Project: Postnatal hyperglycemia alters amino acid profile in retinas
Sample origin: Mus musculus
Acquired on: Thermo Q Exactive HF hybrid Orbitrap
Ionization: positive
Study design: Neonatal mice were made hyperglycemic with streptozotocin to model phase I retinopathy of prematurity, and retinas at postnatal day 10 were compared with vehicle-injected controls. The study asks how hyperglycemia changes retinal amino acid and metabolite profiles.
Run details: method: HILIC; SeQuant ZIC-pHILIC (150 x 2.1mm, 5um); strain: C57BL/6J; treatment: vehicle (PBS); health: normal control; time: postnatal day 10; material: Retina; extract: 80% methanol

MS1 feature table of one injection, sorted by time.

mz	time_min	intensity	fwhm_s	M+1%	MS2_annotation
102.0666	7.37	3.8e6	17	2
86.0970	7.40	7.8e6	20	5
186.0871	7.40	7.1e5	17	8
132.1294	7.42	5.6e5	11	-
219.0973	7.45	1.1e6	17	8	C8H15N2O5+
132.0743	7.45	5.4e5	19	7
173.1283	7.45	4.9e5	16	-
198.0871	7.47	5.4e5	19	-
204.0700	7.52	3.2e6	6	15
137.0737	7.52	6.3e5	12	-
204.0704	7.57	4.4e6	14	11
206.1270	7.57	3.4e6	16	-
137.0166	7.57	2.5e6	10	-
206.1293	7.57	1.2e6	18	-
269.0074	7.57	1.2e6	12	-
130.0499	7.62	1.1e7	14	3
137.0743	7.62	2.2e6	9	-
205.1203	7.62	1.3e6	17	-
269.1659	7.62	9.9e5	6	11
162.1125	7.62	5.2e5	7	-
372.1510	7.62	5.0e5	22	14
204.1227	7.64	5.1e8	18	10
85.0290	7.64	3.4e6	18	-
84.0450	7.64	2.7e6	14	4
171.0762	7.64	7.7e5	16	-
239.1055	7.64	4.8e5	13	-
137.0457	7.66	2.4e8	20	6
269.0875	7.66	1.6e8	18	11
162.0759	7.66	6.8e7	15	6
537.1688	7.66	1.2e7	15	19	C20H25N8O10+
430.1566	7.66	6.7e6	13	16
138.0428	7.66	3.1e6	17	5
141.0658	7.66	2.7e6	15	6
116.0709	7.66	2.1e6	15	8
145.0495	7.66	1.6e6	14	5
270.0849	7.66	1.5e6	18	6
178.0722	7.66	8.8e5	17	-
110.0353	7.66	6.9e5	19	-
123.0555	7.66	5.0e5	18	-
137.0170	7.69	2.0e6	11	6
137.0753	7.69	2.0e6	11	6
269.0090	7.69	9.5e5	10	12
162.0392	7.69	5.8e5	11	-
137.0749	7.71	2.3e6	22	5
118.1086	7.75	6.3e5	5	-
204.1741	7.78	1.1e6	9	-
269.1659	7.78	5.5e5	11	-
559.1508	7.80	7.5e6	31	19	C20H24N8NaO10+
400.1824	7.80	3.2e6	17	18
407.1995	7.80	1.1e6	15	16
112.0509	7.80	6.3e5	18	-
204.0718	7.80	4.8e5	5	-
137.0741	7.82	1.3e6	8	5
137.0162	7.82	9.4e5	7	-
132.1019	7.84	4.7e7	16	6
86.0970	7.84	1.1e7	16	5
332.0960	7.84	6.9e5	19	13
118.0864	7.87	2.9e8	18	6
88.0763	7.87	2.5e7	16	3
139.1189	7.87	1.8e7	17	-
291.0695	7.87	1.1e7	18	10
92.1108	7.87	5.0e6	14	-
189.0867	7.87	4.8e6	13	6	Aceglutamide, C7H12N2O4 [M+H]+
118.1094	7.89	3.4e6	11	6
118.0628	7.89	2.3e6	11	4
307.0435	7.89	1.2e6	21	-
119.0834	7.89	8.3e5	15	7
248.1489	7.94	1.6e7	19	10	CAR 4:0;O, C11H21NO5 [M+H]+
118.0637	7.94	2.5e6	9	2
118.1101	7.94	2.4e6	9	-
150.0243	7.97	6.2e5	8	-
118.1099	8.00	1.7e6	6	-
268.1036	8.03	3.0e6	6	-
473.1779	8.03	1.4e6	17	22
123.0554	8.03	7.4e5	6	-
150.0258	8.05	8.3e5	6	9
164.0917	8.07	9.1e5	15	5
150.0582	8.10	1.3e8	16	6
156.0719	8.10	2.9e7	16	-
139.0501	8.10	2.0e7	14	6
133.0318	8.10	1.9e7	16	5
212.0948	8.10	1.1e7	61	-	C7H18NO4S+
104.0533	8.10	5.5e6	14	3
155.0687	8.10	1.2e6	13	-
158.0678	8.10	1.2e6	13	-
102.0554	8.10	1.0e6	14	4
109.0637	8.10	9.0e5	14	-
151.0578	8.10	7.5e5	14	-
249.0607	8.10	5.9e5	22	14
205.0433	8.10	4.8e5	11	11
205.0969	8.13	5.6e7	17	12
188.0704	8.13	2.4e7	17	11
227.0788	8.13	3.7e6	14	9
409.1868	8.13	1.4e6	11	23	C22H25N4O4+
146.0601	8.13	1.2e6	13	9	C9H8NO+
150.0913	8.13	1.1e6	16	6
144.0808	8.13	5.8e5	13	8
234.0768	8.15	9.9e5	33	-	C7H17NNaO4S+
159.0916	8.15	7.0e5	14	-
138.0549	8.26	4.2e6	16	6
